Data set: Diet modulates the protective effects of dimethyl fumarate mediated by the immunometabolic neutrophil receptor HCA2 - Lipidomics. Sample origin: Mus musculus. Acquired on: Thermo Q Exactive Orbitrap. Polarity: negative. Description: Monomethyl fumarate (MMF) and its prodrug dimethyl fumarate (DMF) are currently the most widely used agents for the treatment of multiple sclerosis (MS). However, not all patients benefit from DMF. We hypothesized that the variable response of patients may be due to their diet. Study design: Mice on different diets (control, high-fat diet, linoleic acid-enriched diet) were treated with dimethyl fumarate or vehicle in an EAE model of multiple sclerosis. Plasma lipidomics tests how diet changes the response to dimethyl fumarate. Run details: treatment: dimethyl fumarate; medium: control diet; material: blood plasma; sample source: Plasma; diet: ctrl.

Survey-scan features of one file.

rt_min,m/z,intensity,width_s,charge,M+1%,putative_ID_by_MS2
4.38,582.3796,2.1e6,11,1,32,LPC 19:0; C27H56NO7P [M+HCOO]-
4.38,522.3581,1.5e6,11,1,29,C26H53NO7P-
4.41,464.3159,1.1e6,11,1,27,C23H47NO6P-
4.65,477.3063,1.0e6,10,1,31,
4.84,596.3958,1.2e6,10,1,33,LPC 20:0; C28H58NO7P [M+HCOO]-
4.84,536.3742,9.2e5,10,1,30,C27H55NO7P-
5.04,465.3044,5.9e7,9,1,29,
5.04,533.2920,3.9e6,9,1,31,
5.04,953.5989,2.1e6,9,1,71,
5.04,601.2797,1.5e6,10,1,35,
5.04,550.2824,1.3e6,12,1,28,
5.04,669.2674,1.2e6,10,1,33,
5.04,1021.5863,1.0e6,7,1,69,
5.04,737.2548,9.0e5,10,1,31,
5.04,1089.5732,8.2e5,7,1,61,
5.22,913.5858,9.9e5,10,1,61,
5.25,915.6012,4.0e6,9,1,60,C56H83O10-
5.25,961.6072,9.8e5,9,1,70,
5.25,951.5783,8.3e5,9,1,60,
5.35,479.3207,4.4e6,9,1,30,
5.71,493.3363,2.5e6,9,1,33,
5.71,762.5358,1.5e6,12,1,54,
5.78,736.5203,2.0e7,9,1,45,
5.78,804.5076,2.5e6,11,1,46,
5.78,872.4952,8.7e5,9,1,41,
5.86,409.3116,8.9e5,11,1,37,
6.26,579.3915,8.0e5,10,1,33,
6.29,604.4631,1.3e6,11,1,39,
6.53,574.4519,3.2e6,7,1,36,
6.70,618.4783,1.1e6,9,1,40,
6.93,719.5349,1.5e6,12,1,42,SM 32:1;O2; C37H75N2O6P [M+HCOO]-
7.03,824.5447,6.9e6,11,1,46,PC 36:5; C44H78NO8P [M+HCOO]-
7.03,764.5508,5.0e6,12,1,49,
7.05,1438.7653,1.6e6,13,1,72,
7.09,1370.7776,9.9e6,13,1,77,C65H116N3O27-
7.09,898.5601,5.4e6,12,1,51,PC 42:10; C50H80NO8P [M+HCOO]-
7.09,857.5181,1.5e6,13,1,50,
7.13,848.5442,4.5e6,15,1,48,PC 38:7; C46H78NO8P [M+HCOO]-
7.13,618.4768,1.5e6,11,1,39,
7.15,745.5499,1.5e7,11,1,44,C40H78N2O8P-
7.15,685.5283,5.2e6,11,1,41,C38H74N2O6P-
7.15,813.5372,1.8e6,13,-,-,C41H79N2NaO10P-
7.15,881.5235,1.4e6,15,1,42,
7.20,949.5119,8.4e5,13,1,48,
7.23,1474.8265,9.0e5,12,1,74,
7.23,1167.7003,8.2e5,10,1,59,
7.30,798.5291,1.1e6,13,1,49,
7.42,874.5607,1.5e7,13,1,52,
7.42,588.4664,2.8e6,11,1,36,
7.42,942.5480,2.0e6,13,1,54,
7.42,1010.5354,1.3e6,13,1,59,
7.42,814.5400,1.2e6,15,1,53,
7.42,652.4559,1.1e6,12,1,37,LPC 24:0; C32H66NO7P [M+HCOO]-
7.42,1078.5223,9.2e5,13,1,55,
7.42,592.4344,8.0e5,14,1,35,
7.52,774.5292,2.9e6,15,1,46,PC 32:2; C40H76NO8P [M+HCOO]-
7.54,881.5191,4.0e6,12,1,51,PI 38:6; C47H79O13P [M-H]-
7.62,848.5448,2.9e6,15,1,49,
7.67,733.5502,6.2e6,15,1,45,
7.67,673.5285,2.9e6,15,1,41,
7.67,836.5445,1.7e6,15,1,49,C46H79NO10P-
7.67,868.5313,1.7e6,17,1,56,C44H80NNaO12P-
7.67,936.5192,9.6e5,20,1,76,
7.72,800.5447,2.1e7,17,1,48,PC 34:3; C42H78NO8P [M+HCOO]-
7.72,740.5234,2.9e6,17,1,45,C41H76NO8P [M-H]-
7.72,806.4972,2.0e6,13,1,56,
7.72,1054.5221,1.3e6,16,1,57,
7.72,1606.1027,9.2e5,16,1,132,
7.72,786.5076,9.2e5,15,1,46,
7.77,850.5602,4.7e7,16,1,52,PC 38:6; C46H80NO8P [M+HCOO]-
7.77,918.5477,4.3e6,16,1,54,
7.77,790.5396,4.1e6,16,1,49,
7.77,986.5348,2.2e6,16,1,58,
7.77,1656.1205,1.1e6,13,1,110,
7.77,1724.1075,8.9e5,13,1,86,
7.83,732.5629,2.9e6,12,-,-,C40H78NO10-
7.83,778.5678,1.2e6,12,1,45,
7.88,857.5183,8.2e7,16,1,50,
7.88,824.5450,1.5e7,16,1,50,PC 36:5; C44H78NO8P [M+HCOO]-
7.88,925.5058,5.9e6,16,1,52,
7.88,763.5604,2.3e6,16,1,45,
7.88,993.4934,2.3e6,8,1,53,
7.88,764.5231,1.8e6,16,1,45,C43H76NO8P [M-H]-
7.88,1716.0420,1.4e6,8,-,-,
7.88,1061.4808,1.2e6,8,1,61,
7.88,892.5317,1.2e6,15,1,50,C46H80NNaO12P-
7.88,1664.0819,9.2e5,12,-,-,
7.93,1707.0638,1.2e6,14,1,99,
7.97,826.5610,8.8e7,15,1,50,
7.97,766.5392,9.7e6,15,1,42,
7.97,1608.1190,3.4e6,15,1,87,
7.97,1639.0781,2.4e6,14,1,91,
7.97,1676.1080,1.8e6,15,1,95,
7.97,847.5974,1.1e6,15,1,60,
8.03,883.5345,2.9e7,12,1,52,
8.03,894.5480,5.1e6,18,1,54,
8.03,962.5354,2.2e6,21,1,49,
8.03,951.5219,1.8e6,15,1,52,C48H81NaO15P-
8.03,1665.0938,1.3e6,15,1,114,
8.03,1744.0917,1.1e6,15,1,93,
8.03,1030.5233,9.9e5,24,1,60,
8.03,840.5758,8.6e5,18,1,45,
8.08,833.5191,2.4e7,15,1,49,
8.08,812.5461,2.4e6,15,1,56,
8.08,762.5080,1.5e6,12,1,52,C43H74NO8P [M-H]-
8.08,1615.0776,1.1e6,12,1,84,
8.13,782.4986,2.9e6,15,1,50,PS 36:4; C42H74NO10P [M-H]-
8.13,901.5069,1.8e6,12,1,55,C44H79NaO15P-
8.13,716.5690,8.4e5,12,-,-,
8.22,859.5351,1.0e7,14,1,48,
8.22,820.5147,6.9e6,14,1,49,C45H75NO10P-
8.22,1474.8427,1.9e6,11,1,82,
8.22,927.5235,1.2e6,14,1,50,C46H81NaO15P-
8.22,838.5613,1.1e6,20,1,56,
8.22,888.5020,9.1e5,14,-,-,
8.28,868.5330,1.2e6,20,-,-,
8.28,936.5208,8.4e5,14,-,-,
8.31,1175.7764,7.7e6,14,1,76,C73H107O12-
8.31,788.5459,6.5e6,11,1,49,
8.31,738.5090,2.6e6,11,1,42,PE 36:4; C41H74NO8P [M-H]-
8.31,1173.7619,2.0e6,11,1,81,
8.31,728.5247,9.8e5,14,1,41,C40H76NO8P [M-H]-
8.36,986.5344,2.5e6,11,1,54,
8.36,846.5299,1.5e6,14,1,52,
8.36,1606.1036,9.3e5,11,1,95,
8.36,1054.5217,8.5e5,15,-,-,
8.36,849.6136,8.3e5,11,-,-,
8.40,918.5480,8.3e6,22,1,53,C48H82NNaO12P-
8.40,1724.1071,4.1e6,15,1,105,
8.40,814.5610,2.3e6,19,-,-,C43H80NO8P [M+HCOO]-
8.40,2529.6577,1.3e6,15,1,136,
8.45,850.5611,4.1e8,15,1,52,PC 38:6; C46H80NO8P [M+HCOO]-
8.45,790.5391,3.7e7,15,1,53,
8.45,1656.1211,2.9e7,11,1,104,
8.45,828.5638,4.9e6,11,1,40,
8.45,2461.6693,4.1e6,11,1,149,
8.45,2358.6770,3.9e6,11,1,145,
8.45,864.5752,3.9e6,15,1,52,PC 38:6; C46H80NO8P [M+CH3COO]-
8.45,894.5867,1.7e6,15,1,55,
8.45,840.5327,1.3e6,15,1,39,
8.45,770.5123,1.1e6,13,1,48,
8.45,761.5831,1.0e6,15,1,38,
8.45,2426.6631,9.8e5,15,1,139,
8.49,747.5662,1.0e8,15,1,44,
8.49,687.5445,3.8e7,15,1,41,
8.49,1553.1253,1.5e7,15,1,97,
8.49,815.5561,2.4e6,19,-,-,
8.49,1450.1318,2.4e6,13,1,82,
8.49,2255.6829,1.1e6,9,1,137,
8.52,1621.1128,2.2e6,15,1,94,
8.52,714.5534,9.6e5,10,1,46,
8.55,1682.1349,4.8e6,11,1,94,
8.55,750.5293,2.6e6,16,1,43,C39H77NO10P-
8.55,883.5351,1.8e6,14,-,-,PI 38:5; C47H81O13P [M-H]-
8.55,1579.1422,1.3e6,11,1,117,
8.62,876.5764,5.7e7,14,1,54,C49H83NO10P-
8.62,816.5556,4.7e6,14,1,52,
8.62,1750.1199,1.2e6,14,1,89,
8.62,1708.1537,8.4e5,12,1,123,
8.67,782.6387,3.4e7,14,1,47,
8.67,722.6172,8.3e6,14,1,43,
8.67,796.5139,5.9e6,15,1,49,
8.67,944.5640,2.6e6,15,1,54,
8.67,1398.8102,1.9e6,10,1,70,
8.67,1588.1938,1.8e6,14,1,87,
8.67,849.6146,1.7e6,14,-,-,
8.67,781.6325,1.4e6,10,-,-,
8.67,851.6312,1.1e6,23,-,-,
8.67,885.5478,8.8e5,15,1,52,
8.72,822.5301,4.3e6,13,1,49,
8.72,753.5423,2.8e6,17,1,42,
8.72,836.5817,1.6e6,13,1,52,
8.78,776.5454,1.1e7,16,1,47,
8.78,871.5346,4.9e6,13,1,50,PI 37:4; C46H81O13P [M-H]-
8.78,773.5816,3.9e6,16,1,47,SM 36:2;O2; C41H81N2O6P [M+HCOO]-
8.78,716.5240,2.1e6,16,1,35,
8.78,962.5365,1.5e6,13,1,46,
8.78,1564.1981,1.2e6,13,1,113,
8.78,713.5606,1.2e6,16,1,42,
8.78,1744.0942,1.1e6,17,1,109,
8.83,762.5085,2.4e7,17,1,49,PE 38:6; C43H74NO8P [M-H]-
8.83,1544.0678,2.9e6,10,1,119,
8.83,2457.6579,2.1e6,23,1,122,
8.83,1632.1147,1.6e6,13,1,110,
8.83,902.5920,1.6e6,13,1,51,
8.83,1558.1035,1.4e6,13,1,129,
8.83,2327.6269,1.0e6,10,-,-,
8.83,2325.6199,8.3e5,10,-,-,
8.89,826.5615,5.7e8,13,1,50,
8.89,766.5395,6.8e7,13,1,46,
8.89,1608.1204,5.7e7,13,1,102,
8.89,2389.6718,9.8e6,13,1,148,
8.89,894.5481,8.4e6,21,1,52,
8.89,840.5754,6.0e6,13,1,54,
8.89,1676.1083,4.5e6,17,1,116,
8.89,772.5139,2.3e6,17,1,39,
8.89,870.5872,2.2e6,13,1,56,
8.89,746.5139,1.5e6,13,1,41,
8.89,767.4861,1.3e6,13,1,28,C42H73O10P [M-H]-
8.89,816.5317,1.3e6,13,1,53,
